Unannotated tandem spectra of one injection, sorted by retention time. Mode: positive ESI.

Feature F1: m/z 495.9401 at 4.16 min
[
281.080:100;
366.138:78;
366.132:58;
121.064:55;
241.081:55;
132.081:50;
175.095:47;
159.072:46;
403.015:45;
282.086:44;
340.090:44;
224.042:43;
131.039:42;
332.128:40
]

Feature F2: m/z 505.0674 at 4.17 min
[
486.675:100;
281.076:98;
301.211:94;
428.246:88;
200.077:86;
401.171:82;
487.219:82;
459.189:73;
480.059:71;
237.059:69;
290.979:69;
503.185:67;
276.881:65;
358.893:61
]

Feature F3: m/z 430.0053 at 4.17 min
[
366.140:100;
281.083:62;
350.042:48;
359.961:48;
337.056:45;
138.057:42;
135.051:40;
282.078:40;
309.075:40;
315.082:40;
216.115:39;
311.108:38;
187.934:37;
181.014:36
]

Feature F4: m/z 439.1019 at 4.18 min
[
288.176:100;
217.096:91;
218.106:76;
289.180:70;
160.095:51;
235.107:51;
214.060:47;
288.213:46;
189.106:45;
201.066:45;
437.234:45;
160.076:44;
174.084:43;
150.056:38
]

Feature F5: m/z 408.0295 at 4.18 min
[
265.093:100;
146.026:34;
293.089:28;
246.127:26;
163.050:18;
235.114:18;
134.831:17;
234.962:17;
177.107:16;
192.200:16;
248.091:14;
103.055:14;
220.068:14;
287.081:14
]

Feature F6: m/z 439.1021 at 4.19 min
[
288.167:100;
217.096:61;
191.115:30;
158.059:22;
288.200:21;
148.073:20;
214.106:20;
282.877:18;
282.081:17;
103.071:17;
171.096:16;
189.933:16;
133.052:16;
272.103:15
]

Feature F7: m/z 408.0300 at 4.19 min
[
265.097:100;
146.024:85;
163.050:69;
135.039:58;
148.083:58;
266.097:53;
218.088:52;
175.094:47;
195.801:47;
246.121:46;
247.120:46;
164.047:45;
189.100:45;
148.027:44
]

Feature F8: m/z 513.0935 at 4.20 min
[
330.159:100;
130.066:59;
199.083:55;
166.075:53;
156.079:52;
131.072:50;
136.074:47;
132.082:45;
107.969:45;
121.070:44;
359.149:43;
144.080:41;
346.150:41;
145.080:41
]

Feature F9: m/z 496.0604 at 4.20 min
[
366.130:100;
281.083:37;
309.074:36;
99.068:32;
367.137:20;
308.083:18;
239.080:15;
130.066:13;
112.064:13;
246.116:12;
229.991:12;
157.052:12;
132.084:11;
183.076:11
]

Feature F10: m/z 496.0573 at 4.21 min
[
366.129:100;
281.080:86;
309.071:43;
367.134:28;
99.067:21;
282.078:17;
308.092:16;
464.184:16;
158.063:14;
227.073:9;
210.935:8;
251.070:8;
280.829:8;
188.026:7
]

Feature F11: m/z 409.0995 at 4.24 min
[
217.095:100;
234.123:57;
216.756:44;
192.120:39;
146.025:38;
218.100:37;
132.949:36;
174.082:36;
274.911:34;
135.087:33;
146.060:33;
131.049:33;
265.097:33;
160.070:32
]

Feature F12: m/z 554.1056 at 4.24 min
[
121.065:100;
132.079:58;
308.977:40;
551.332:40;
136.077:39;
543.824:39;
250.128:38;
343.958:38;
230.133:37;
285.138:37;
282.135:36;
321.932:36;
339.993:36;
130.069:35
]

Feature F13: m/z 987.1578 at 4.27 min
[
505.217:100;
506.223:52;
688.701:33;
736.279:24;
276.156:24;
345.714:24;
629.816:23;
237.059:22;
666.718:21;
506.284:20;
507.054:19;
508.232:19;
542.762:18;
543.156:18
]

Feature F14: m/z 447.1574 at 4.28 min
[
277.036:100;
362.095:73;
334.063:65;
295.063:63;
221.011:48;
431.960:48;
94.963:45;
132.083:45;
231.061:45;
296.083:43;
110.976:43;
190.032:42;
298.086:41;
415.058:41
]

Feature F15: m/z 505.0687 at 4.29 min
[
237.063:100;
346.155:58;
310.076:47;
263.188:43;
277.129:40;
423.210:40;
154.064:39;
214.849:39;
188.226:38;
435.678:38;
357.149:38;
132.076:36;
132.871:36;
256.107:35
]

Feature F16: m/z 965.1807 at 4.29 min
[
346.154:100;
187.085:98;
132.080:89;
324.171:76;
483.238:68;
318.159:32;
307.143:29;
484.239:29;
159.091:26;
347.156:26;
121.065:24;
250.120:22;
319.162:19;
130.064:19
]

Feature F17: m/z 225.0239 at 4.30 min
[
128.959:100;
116.933:92;
128.106:89;
102.924:81;
100.073:75;
101.957:75;
210.112:75;
140.904:60;
160.077:60;
145.131:40
]

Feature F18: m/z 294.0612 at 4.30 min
[
191.085:100;
249.086:28;
246.235:25;
191.935:25;
201.066:24;
159.117:23;
178.085:22;
218.069:22;
130.062:22;
154.078:20;
159.999:19;
192.083:19;
193.100:19;
165.069:19
]

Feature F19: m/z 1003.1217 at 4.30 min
[
521.191:100;
505.208:38;
506.215:25;
523.197:25;
522.196:19;
124.858:14;
527.193:12;
346.154:11;
566.671:11;
253.914:11;
298.014:11;
502.198:10;
521.642:10;
238.163:10
]

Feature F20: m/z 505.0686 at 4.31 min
[
237.062:100;
487.204:80;
344.139:69;
311.168:59;
234.980:56;
346.156:52;
418.674:51;
132.078:49;
358.158:49;
123.046:48;
200.083:48;
367.151:48;
479.766:48;
440.720:47
]

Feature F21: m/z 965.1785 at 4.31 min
[
346.154:100;
132.079:95;
187.086:86;
483.239:83;
324.167:67;
318.162:59;
325.164:32;
121.064:29;
505.221:29;
307.146:25;
308.163:21;
484.236:20;
347.157:19;
159.088:18
]

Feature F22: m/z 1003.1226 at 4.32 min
[
521.195:100;
522.203:43;
506.220:42;
523.200:38;
732.638:30;
432.059:28;
522.269:27;
261.010:26;
160.087:26;
386.991:26;
505.218:25;
502.007:24;
346.146:23;
966.649:21
]

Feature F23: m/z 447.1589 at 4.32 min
[
147.111:100;
130.064:94;
277.050:94;
182.111:83;
226.018:81;
295.075:79;
120.081:75;
300.893:71;
226.146:70;
213.106:63;
215.135:63;
263.078:63;
142.078:62;
191.029:57
]

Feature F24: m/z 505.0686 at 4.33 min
[
237.062:100;
346.151:94;
375.173:66;
132.079:58;
238.068:55;
380.815:48;
180.049:44;
157.090:42;
130.060:40;
160.075:38;
252.755:37;
121.067:37;
185.974:35;
316.124:35
]

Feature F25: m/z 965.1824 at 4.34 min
[
132.083:100;
346.156:99;
324.171:93;
483.240:79;
132.124:61;
159.099:61;
187.045:56;
745.570:53;
293.101:52;
347.167:51;
187.086:50;
250.131:50;
505.254:48;
325.190:46
]

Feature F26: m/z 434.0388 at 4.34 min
[
281.077:100;
366.150:75;
366.127:74;
309.081:58;
273.918:38;
431.134:38;
177.115:35;
248.900:34;
115.051:30;
293.077:30;
331.161:30;
367.133:29;
250.148:28;
251.065:28
]

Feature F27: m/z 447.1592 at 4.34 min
[
132.081:100;
188.152:80;
102.093:79;
146.104:75;
187.149:75;
323.212:73;
275.145:71;
147.996:68;
190.034:68;
311.157:66;
445.236:64;
324.225:61;
341.839:61;
445.281:59
]

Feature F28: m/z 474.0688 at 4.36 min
[
239.056:100;
135.079:36;
323.112:32;
390.171:24;
236.069:23;
175.031:16;
372.141:16;
324.122:16;
185.112:15;
238.081:15;
337.851:15;
251.087:14;
229.144:14;
107.006:14
]

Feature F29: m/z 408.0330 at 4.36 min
[
265.095:100;
163.048:43;
341.236:30;
266.092:30;
288.124:28;
217.098:27;
122.094:25;
266.102:25;
340.152:24;
146.025:24;
293.104:24;
215.036:21;
318.087:21;
153.053:21
]

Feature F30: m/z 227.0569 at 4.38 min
[
101.951:100;
122.103:52;
135.085:47;
98.977:44;
144.042:43;
140.953:41;
128.961:39;
173.906:38;
201.080:38;
184.885:35;
215.086:35;
159.182:34;
183.108:30;
185.779:28
]

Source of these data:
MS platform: maXis
Preparation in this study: Compounds diluted from 10 mM DMSO stock to 10 µM in methanol; Kinetex C18 column, 7 min water-acetonitrile gradient with 0.1% formic acid; maXis qTOF, positive ESI, data-dependent MS/MS.
Study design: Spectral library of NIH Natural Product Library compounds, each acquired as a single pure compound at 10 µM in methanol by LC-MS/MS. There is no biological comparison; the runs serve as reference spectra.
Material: natural product library compound MLS001158986
Run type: standard
Method: Bruker maXis qTOF, positive ESI, C18 reversed phase LC-MS/MS
Data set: NIH Natural Products Library
Repository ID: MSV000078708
